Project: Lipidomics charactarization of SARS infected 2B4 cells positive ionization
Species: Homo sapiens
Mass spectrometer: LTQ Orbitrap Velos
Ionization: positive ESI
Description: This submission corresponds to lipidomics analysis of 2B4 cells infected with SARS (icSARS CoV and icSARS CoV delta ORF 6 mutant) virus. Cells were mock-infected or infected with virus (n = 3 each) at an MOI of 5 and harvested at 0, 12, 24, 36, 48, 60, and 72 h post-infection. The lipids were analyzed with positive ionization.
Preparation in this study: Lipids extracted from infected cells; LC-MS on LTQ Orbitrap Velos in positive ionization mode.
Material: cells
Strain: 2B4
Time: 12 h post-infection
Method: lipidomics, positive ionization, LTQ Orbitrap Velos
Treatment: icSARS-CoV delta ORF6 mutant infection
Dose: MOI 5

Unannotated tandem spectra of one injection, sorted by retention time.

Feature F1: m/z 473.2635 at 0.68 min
- HIGH: 429.0844, 455.2551, 456.2003, 464.3644
- MID: 375.3677, 401.2453, 411.3240, 413.1905, 414.3424, 415.2357, 416.4668, 417.3070, 427.2228, 431.0634, 437.2587, 445.2656, 450.9583, 465.2510

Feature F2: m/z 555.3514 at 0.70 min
- HIGH: 537.2682, 538.1549, 546.9623
- MID: 414.2363, 495.2766, 509.1804, 511.1841, 519.3505, 527.4897, 533.2435, 542.2542, 546.1472
- LOW: 372.1173, 455.2863, 482.9409, 512.2142, 520.3547, 548.2941

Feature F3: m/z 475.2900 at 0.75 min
- HIGH: 416.1837, 419.1844, 457.2062
- MID: 363.0983, 415.0882, 431.1875, 439.2332, 458.1728
- LOW: 377.0670, 401.0837, 413.3120, 417.2327, 463.8753, 466.0054, 466.9492

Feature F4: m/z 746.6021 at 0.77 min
- HIGH: 184.0212, 711.3697, 728.3198, 729.3294, 737.6825
- MID: 561.4895, 605.5023, 675.3000, 687.3905, 693.4146, 701.4339, 702.3401, 703.3397, 710.4205, 724.9015, 726.4769, 730.1898, 738.4790

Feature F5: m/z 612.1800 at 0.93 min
- HIGH: 149.0437, 221.0825, 285.0075, 287.0044, 299.0596, 355.0665, 356.0666, 357.0649
- MID: 91.0569, 184.0717, 222.0839, 223.0777, 239.0922, 281.0492, 301.0562, 346.9710, 402.9813, 417.0364

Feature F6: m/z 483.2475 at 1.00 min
- HIGH: 227.0787, 415.2679, 465.1470, 466.2159, 474.3867
- MID: 171.0182, 199.1270, 423.2884, 439.1650, 447.1692, 453.2793
- LOW: 213.1377, 414.3681, 419.0479, 422.6736, 427.3046, 429.3220, 460.6570

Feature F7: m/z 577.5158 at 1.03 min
- HIGH: 559.3122, 560.2382, 561.2092, 568.9889
- MID: 239.1236, 265.1990, 321.1189, 479.4265, 503.2697, 515.3207, 531.5870, 533.1529, 534.4304, 541.2680, 542.4543, 565.8528, 568.2000, 571.5716

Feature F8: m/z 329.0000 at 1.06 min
- HIGH: 250.9578, 252.9520, 311.1891
- MID: 174.9233, 215.0852, 229.2092, 255.1931, 310.3182, 312.1704
- LOW: 97.0444, 131.0414, 135.1367, 171.0358, 185.1075, 187.0799, 227.1129, 269.1319, 293.1145

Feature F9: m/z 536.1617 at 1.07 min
- HIGH: 149.0436, 281.0492, 299.0594, 344.9737, 415.0330
- MID: 167.0541, 221.0825, 223.0618, 239.0931, 341.0136, 359.0253, 520.9124
- LOW: 133.1577, 184.0718, 194.8462, 326.9637, 348.7181, 460.3380

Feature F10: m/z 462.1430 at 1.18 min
- HIGH: 444.0793, 445.0952
- MID: 453.2461
- LOW: 400.3551, 402.1378, 405.3741, 406.2358, 415.9507, 418.1573, 426.1790, 427.2114, 430.2836, 431.2332, 439.7269, 446.1154

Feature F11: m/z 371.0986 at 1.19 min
- HIGH: 285.0074, 355.0667
- MID: 91.0566, 129.0544, 149.0441, 268.2588, 268.9796, 299.0578
- LOW: 111.0431, 112.0522, 121.0257, 173.1042, 180.0344, 221.9805, 238.8907, 266.9963, 362.4159

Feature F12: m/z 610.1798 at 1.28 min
- HIGH: 221.0825, 285.0074, 299.0594, 355.0669
- MID: 149.0436, 184.0725, 239.0926, 281.0490, 344.9742, 400.9837, 415.0344, 418.9905, 425.3218
- LOW: 91.0568, 167.0538, 225.0410, 268.9764

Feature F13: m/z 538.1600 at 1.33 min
- HIGH: 149.0437, 184.0718, 281.0486, 282.0494, 283.0458, 299.0593, 300.0594, 301.0567, 346.9720, 417.0316, 460.9457, 521.9142, 522.9147
- MID: 151.0402, 167.0542, 221.0823, 353.2663, 361.0224

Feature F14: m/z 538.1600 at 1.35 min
- HIGH: 505.1046, 520.2271, 521.1055
- MID: 280.9968, 282.9981, 519.3786
- LOW: 282.1212, 339.2182, 353.2558, 433.3033, 503.5246, 521.9316, 529.3068

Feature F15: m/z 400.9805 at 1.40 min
- HIGH: 300.2018, 383.2028, 384.1808, 386.0008
- MID: 201.1004, 213.1116, 255.1499, 284.2068, 299.2025, 301.1941, 327.0868, 329.1329, 339.2244, 340.1931, 341.1228, 357.1494, 365.2875, 382.1622

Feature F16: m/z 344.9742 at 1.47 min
- HIGH: 327.1275
- MID: 233.0490, 315.0120, 326.1186, 328.1451, 329.0205
- LOW: 245.1422, 270.1954, 299.1654, 301.0231, 309.1331, 313.2472

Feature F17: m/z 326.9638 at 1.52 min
- HIGH: 250.9513, 309.1089
- MID: 133.0356, 174.9769, 267.2890, 308.1843
- LOW: 177.1262, 221.1317, 253.1411, 271.1942, 281.0803, 291.1571, 297.1089, 310.1442, 311.0775

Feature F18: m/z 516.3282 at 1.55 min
- HIGH: 472.3873, 481.1425, 498.1980, 499.2195, 507.0832
- MID: 373.1604, 401.4160, 425.1310, 434.9764, 456.2583, 460.3857, 463.1228, 473.3200, 480.4244, 493.4983, 494.9630, 500.0568, 507.9728

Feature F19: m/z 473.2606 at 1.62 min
- HIGH: 413.1228, 416.1721, 429.1735, 431.0968, 455.1269, 456.1759, 464.0374, 464.8260
- MID: 357.1372, 369.0279, 375.0715, 385.1901, 386.2411, 417.3032, 427.1947, 437.1656, 438.1562, 457.4099

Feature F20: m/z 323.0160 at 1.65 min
- HIGH: 323.0158
- MID: 251.0318, 295.0215, 304.0219, 305.0247
- LOW: 98.9833, 123.0215, 175.0018, 195.0412, 223.0369, 252.0351, 279.0281, 296.0249

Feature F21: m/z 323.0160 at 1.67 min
- HIGH: 304.9498, 305.9867
- MID: 209.0392, 210.7783, 241.1147, 249.1797, 263.2630, 277.2213, 279.0707, 280.0782, 287.2389, 288.0896, 295.1111
- LOW: 212.9260, 235.1328, 239.3020, 265.1488, 276.2973

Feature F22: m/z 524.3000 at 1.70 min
- HIGH: 184.0394, 339.2738, 506.3025, 507.3112
- MID: 383.2721, 463.3471, 481.3096, 515.2825
- LOW: 184.9819, 419.3671, 437.3087, 464.1491, 468.9391, 480.2345, 482.4034, 488.1703, 508.0629, 512.7755

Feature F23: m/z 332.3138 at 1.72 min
- HIGH: 290.2356, 314.1674, 315.1252
- MID: 108.0821, 122.0866, 224.1762, 254.0900, 254.9379, 270.0508, 276.0596, 284.3293, 288.1512, 291.2446, 296.2218, 297.2665, 305.2287, 315.8510, 323.8569

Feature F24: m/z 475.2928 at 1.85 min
- HIGH: 416.2013, 419.2081
- MID: 363.2256, 415.1362, 457.2034, 458.2194, 465.9691
- LOW: 377.2992, 463.7838

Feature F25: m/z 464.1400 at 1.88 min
- HIGH: 143.9601, 186.9639, 216.0231, 327.7121, 374.0390, 404.9366, 406.0678

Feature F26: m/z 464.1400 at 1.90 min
- HIGH: 446.1763, 447.1054
- MID: 404.2289, 420.0656, 436.2025, 441.9273, 445.5276, 455.0728, 455.9866
- LOW: 371.2230, 386.8023, 392.0502, 408.3982, 415.4139, 418.7633, 429.2950, 433.2063, 448.0927

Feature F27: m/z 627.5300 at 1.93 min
- HIGH: 341.2736, 609.3514, 610.2848
- MID: 269.1542, 611.1854, 615.6989, 618.4864
- LOW: 283.2799, 342.4096, 343.3233, 354.3651, 442.4272, 529.4440, 565.3448, 567.2396, 583.4193, 584.5201, 591.6136

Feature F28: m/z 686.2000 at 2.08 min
- HIGH: 340.9966, 429.0323, 430.0973, 431.0576, 668.4889, 674.6332
- MID: 342.1696, 342.9722, 355.1626, 356.0309, 357.1030, 588.4907, 599.5063, 633.4659, 642.4099, 654.2475, 669.4008, 678.0087

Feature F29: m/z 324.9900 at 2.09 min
- HIGH: 109.1004, 165.0871, 211.1308, 255.1531, 269.1286, 278.8134, 296.0266, 297.0081, 301.8315, 307.1470, 313.0020

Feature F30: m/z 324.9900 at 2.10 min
- HIGH: 306.2281, 307.1733, 308.1320
- MID: 227.1999, 251.1698, 255.1454, 263.2177, 264.2010, 265.1819, 269.1190, 279.1416, 281.1327, 289.1433, 289.9877, 291.2305, 293.1740
- LOW: 195.1040, 297.1252

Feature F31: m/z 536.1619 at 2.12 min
- HIGH: 149.0437, 281.0492, 299.0595, 344.9735, 415.0333
- MID: 167.0541, 221.0828, 223.0622, 239.0929, 341.0153, 359.0260, 520.9141
- LOW: 225.0412, 326.9626

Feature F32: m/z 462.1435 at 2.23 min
- HIGH: 444.0741, 445.1147
- LOW: 341.7271, 403.1394, 417.1539, 418.2306, 420.0438, 427.1328, 429.0500, 431.3213, 452.9284

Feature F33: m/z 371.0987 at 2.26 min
- HIGH: 285.0074, 355.0666
- MID: 91.0567, 101.0592, 111.0431, 129.0535, 149.0438, 266.9968, 268.2621, 268.9763
- LOW: 133.0854, 160.0373, 167.0545, 197.0955, 225.0757, 225.1598, 299.0594, 354.7617

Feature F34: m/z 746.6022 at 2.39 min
- HIGH: 184.0585, 561.4466, 605.5863, 701.9202, 703.3836, 728.3669, 729.3000, 737.1104, 738.0476
- MID: 547.5115, 592.7745, 603.5095, 649.7108, 663.6522, 685.3420, 704.4145, 710.4098, 730.2454

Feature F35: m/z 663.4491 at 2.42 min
- HIGH: 478.4356, 551.3098, 565.4467, 603.3337, 607.4714, 619.2591, 635.0246, 645.3195, 646.2612, 654.2672
- MID: 341.3099, 426.2283, 547.3423, 563.3267, 578.2259, 608.5704, 617.4213, 627.5162

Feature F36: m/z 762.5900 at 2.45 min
- HIGH: 577.5343, 744.4179, 745.3636
- MID: 184.0989, 576.6590, 632.8188, 664.3365, 688.0279, 698.4409, 702.8625, 717.7051, 718.4227, 720.3172, 740.2792
- LOW: 505.1506, 719.3721, 726.8088, 741.0707

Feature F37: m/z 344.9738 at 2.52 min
- HIGH: 327.1421
- MID: 233.1357, 328.0898, 328.9337
- LOW: 226.2389, 299.3067, 309.2923, 313.2390, 315.0479, 317.0861

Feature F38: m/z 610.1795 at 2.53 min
- HIGH: 149.0437, 221.0825, 239.0932, 281.0492, 285.0075, 299.0592, 355.0669
- MID: 91.0568, 167.0543, 225.0413, 268.9776, 344.9731, 400.9807, 415.0321, 418.9926
- LOW: 161.0804, 266.9964, 339.0391

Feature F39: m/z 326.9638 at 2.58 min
- HIGH: 98.9835, 326.9607
- MID: 174.9910
- LOW: 95.0847, 120.0467, 133.0849, 153.0679, 229.1018, 233.0341, 251.0024, 251.0446, 268.9769, 285.0064, 297.0086, 308.0596, 309.0658, 309.2218, 311.9353

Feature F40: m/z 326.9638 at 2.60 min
- HIGH: 250.9471
- MID: 174.9147, 283.1494, 309.2118
- LOW: 177.1265, 239.1777, 253.1910, 267.2262, 271.0831, 297.2428, 308.2358, 310.2713

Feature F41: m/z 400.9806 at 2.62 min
- HIGH: 300.2022, 383.2168, 384.2093
- MID: 283.3148, 299.1571, 301.1424, 311.1667, 322.9919, 329.1917, 341.0012, 357.2386, 359.0240, 365.1977, 373.0705, 382.2171, 385.9747
- LOW: 177.0463, 255.2410

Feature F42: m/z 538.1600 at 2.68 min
- HIGH: 149.0437, 167.0540, 281.0486, 283.0465, 299.0597, 300.0597, 301.0568, 346.9726, 417.0318, 491.0836, 492.0804, 502.0526, 509.0947, 520.0779, 521.9139, 522.9138
- MID: 282.0492, 510.0986

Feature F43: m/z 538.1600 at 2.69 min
- HIGH: 505.0941, 520.1335, 521.1254
- MID: 280.9852, 283.0059, 519.1611
- LOW: 282.0097, 339.3581, 353.2766, 433.2852, 494.1727, 502.1649, 522.1478, 528.9439

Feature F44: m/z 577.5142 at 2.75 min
- HIGH: 559.1545, 560.1260, 561.0942, 569.0169
- MID: 265.2010, 479.3761, 533.2006, 535.2095, 543.1212, 565.6973, 566.4175
- LOW: 220.9168, 293.1090, 480.4725, 534.0761, 542.3010, 550.4774, 552.4565

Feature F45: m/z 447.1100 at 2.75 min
- HIGH: 343.0122, 361.0228, 373.0497, 401.0441, 412.0416, 428.0555, 429.0365
- MID: 108.0434, 119.0848, 149.0440, 164.9209, 251.8051, 277.7823, 332.0778, 359.0296, 372.0486, 385.0516, 424.2780

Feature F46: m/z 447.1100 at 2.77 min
- HIGH: 429.1033, 431.0826
- MID: 416.3480, 428.1113, 430.1438
- LOW: 289.1642, 342.9439, 401.0374, 403.1242, 411.0223, 425.3224, 432.1430, 438.0306, 438.7913

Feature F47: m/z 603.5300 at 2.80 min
- HIGH: 568.0516, 585.2679, 586.1400, 587.1470
- MID: 265.3037, 319.3052, 341.3811, 505.4831, 543.3400, 559.3120, 569.2424, 594.2656, 594.9605
- LOW: 263.2808, 522.1126, 547.3111, 558.4649, 588.0938

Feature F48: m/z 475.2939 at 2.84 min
- HIGH: 419.1995
- MID: 363.1626, 416.1963, 457.1971, 458.1155
- LOW: 415.3183, 431.0630, 432.2694, 453.6736, 459.1996, 466.0841, 466.7998

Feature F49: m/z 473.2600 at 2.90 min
- HIGH: 413.2129, 429.0193, 431.1549, 455.1610, 456.1786, 464.1919, 464.8163
- MID: 345.2809, 375.4088, 412.1437, 430.3208, 437.2228, 441.8572, 452.9084, 457.2581, 458.8437, 462.4193, 465.4223

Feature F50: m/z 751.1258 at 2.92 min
- HIGH: 716.0904, 733.1703, 734.1378
- MID: 387.0453, 566.3947, 653.5979, 707.2388, 742.3711
- LOW: 364.2418, 390.2822, 391.2592, 565.4427, 577.5413, 635.6433, 664.4184, 735.3930, 743.2419

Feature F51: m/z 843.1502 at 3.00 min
- HIGH: 411.0575, 412.0415, 808.1119

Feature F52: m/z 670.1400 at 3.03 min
- HIGH: 238.0477, 412.0416
- MID: 635.1047, 654.8959
- LOW: 140.8557, 141.1384, 239.0428, 252.1666, 307.8859, 398.2922, 410.4732, 629.0801

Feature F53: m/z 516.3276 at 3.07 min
- HIGH: 473.3121, 481.2305, 498.2424, 499.2697, 500.1758, 507.1674, 507.9924
- MID: 373.2959, 401.2346, 455.1095, 456.2302, 457.1999, 460.2992, 472.2527, 477.6882, 488.4206, 494.9842, 508.9269

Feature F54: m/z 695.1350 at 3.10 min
- HIGH: 510.4532, 597.6415, 677.2938, 678.2759, 683.4521, 686.6909
- MID: 184.0279, 579.0950, 605.2658, 609.9991, 623.0427, 630.5886, 632.6446, 635.4341, 651.2178, 659.1558, 660.1974, 689.7115

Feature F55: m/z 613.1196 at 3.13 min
- HIGH: 355.0427, 355.9916, 357.0077, 358.0403, 577.0434, 580.2214, 594.6282, 595.3895, 596.2615
- MID: 201.0481, 374.1266, 551.3090, 569.1909, 590.7987, 597.0167, 601.2348, 602.0360, 604.1504

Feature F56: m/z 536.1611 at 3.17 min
- HIGH: 149.0437, 281.0490, 299.0594, 344.9734, 415.0329
- MID: 167.0540, 221.0824, 223.0618, 341.0152, 359.0255, 520.9143
- LOW: 225.0413, 239.0928, 326.9627

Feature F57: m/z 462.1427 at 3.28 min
- HIGH: 445.1003
- MID: 444.1668
- LOW: 418.0279, 430.7755, 440.2922, 453.0230, 453.7228, 455.9486

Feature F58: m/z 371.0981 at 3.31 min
- HIGH: 285.0074, 355.0667
- MID: 91.0567, 111.0431, 128.9525, 129.0534, 149.0437, 266.9961, 268.2614, 268.9772, 371.1016
- LOW: 100.8835, 101.0587, 133.0850, 169.1038, 188.9099, 281.0516, 302.9254

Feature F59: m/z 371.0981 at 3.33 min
- HIGH: 355.0310
- MID: 259.1075, 353.1377
- LOW: 129.0154, 146.9805, 241.0925, 268.2739, 283.0294, 354.1050

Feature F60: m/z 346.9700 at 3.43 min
- HIGH: 108.0436, 329.0493
- MID: 109.0466, 239.0789, 254.0421, 269.9764, 271.9551, 311.0397
- LOW: 230.8736, 291.0348, 346.9714

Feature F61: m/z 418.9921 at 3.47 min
- HIGH: 275.1199, 363.1650, 401.1234, 403.0114
- MID: 127.0792, 265.2548, 282.8501, 293.2431, 358.9614, 360.9932, 375.2290, 400.2969, 402.0921
- LOW: 85.0872, 333.9327, 335.0494, 387.2045, 410.3405

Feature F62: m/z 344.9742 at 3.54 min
- HIGH: 327.0979, 328.9361
- MID: 326.1219, 328.1920
- LOW: 233.1026, 289.2117, 309.1936, 313.3072, 314.9901, 317.0763

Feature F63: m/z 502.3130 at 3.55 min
- HIGH: 121.0277, 128.9521, 156.9472, 164.9191, 168.9664, 222.8766, 260.7340, 263.0453, 302.1901, 316.8954, 358.8312, 361.2680, 395.0673, 409.1054, 485.1261
- MID: 233.9089, 317.9153, 402.6780

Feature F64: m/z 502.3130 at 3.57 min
- HIGH: 361.2655, 415.2359, 484.2830, 485.3523, 494.0518
- MID: 281.0514, 365.8464, 366.8288, 388.4079, 416.8919, 417.8407, 440.1426, 444.6567, 458.1941, 459.1699, 465.8635, 467.2348, 495.8863

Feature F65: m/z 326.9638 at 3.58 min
- HIGH: 98.9835, 326.9617
- LOW: 95.0852, 109.1002, 153.0688, 156.9470, 174.9908, 229.1002, 233.0345, 251.0450, 268.9756, 269.9764, 285.0070, 286.0089, 299.0081, 308.0596, 309.0599, 311.9388

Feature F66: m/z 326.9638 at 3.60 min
- HIGH: 250.9392, 309.1346
- MID: 133.0607, 175.0024, 267.0111, 308.1327
- LOW: 177.0850, 221.0415, 239.2480, 251.9359, 253.1778, 269.0164, 271.1017, 283.1593, 291.1557, 297.0144, 310.0417

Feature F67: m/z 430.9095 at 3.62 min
- HIGH: 158.9065, 318.9034, 320.8873, 341.9656, 342.9779, 413.1393
- MID: 208.8988, 294.8941, 311.2904, 340.9687, 412.3526, 414.0633
- LOW: 210.9026, 361.0871, 422.4229

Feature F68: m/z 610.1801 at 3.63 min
- HIGH: 221.0825, 285.0074, 299.0595, 355.0668
- MID: 149.0435, 239.0928, 281.0491, 344.9736, 400.9813, 415.0330, 418.9926
- LOW: 91.0565, 167.0543, 268.9767

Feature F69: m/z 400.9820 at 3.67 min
- HIGH: 300.2046, 301.2411, 383.2654, 384.3077, 386.0594, 392.8125
- MID: 128.9542, 227.0786, 299.1577, 311.2958, 315.9077, 327.0480, 329.3040, 341.1748, 365.2474, 373.1913, 382.1753, 391.9896

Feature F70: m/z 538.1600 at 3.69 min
- HIGH: 149.0437, 281.0490, 282.0495, 283.0462, 299.0595, 300.0600, 301.0567, 346.9717, 361.0231, 417.0314
- MID: 151.0403, 167.0542, 221.0823, 223.0632, 344.9728, 345.9736, 521.9119, 522.9130

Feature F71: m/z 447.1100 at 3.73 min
- HIGH: 128.9526, 149.0436, 340.8797, 343.0125, 361.0227
- MID: 91.0567, 107.9651, 119.0840, 151.0405, 156.9475, 167.0547, 174.9357, 225.0416, 326.9816, 342.0123, 359.0249, 360.0268, 405.9401

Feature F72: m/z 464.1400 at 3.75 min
- HIGH: 128.9526, 404.9373
- MID: 121.8483, 156.9470, 175.8347, 243.1415, 290.9061, 328.8321, 332.9462, 382.3273, 426.5181

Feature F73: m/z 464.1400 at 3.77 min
- HIGH: 446.0685, 447.1949
- MID: 378.8893, 404.0965, 412.4347, 420.1984, 429.4419, 455.1263
- LOW: 259.1913, 322.2072, 360.8654, 388.0721, 392.1959, 398.6723, 406.2046, 407.0683, 428.1332, 433.9106

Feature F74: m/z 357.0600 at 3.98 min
- HIGH: 285.0077, 287.0046, 357.0638
- MID: 91.0568, 108.0438, 109.0464, 156.9474, 164.9193, 268.9942, 270.9729, 286.0074, 298.8758
- LOW: 145.8347, 204.0961, 281.2917, 294.7792
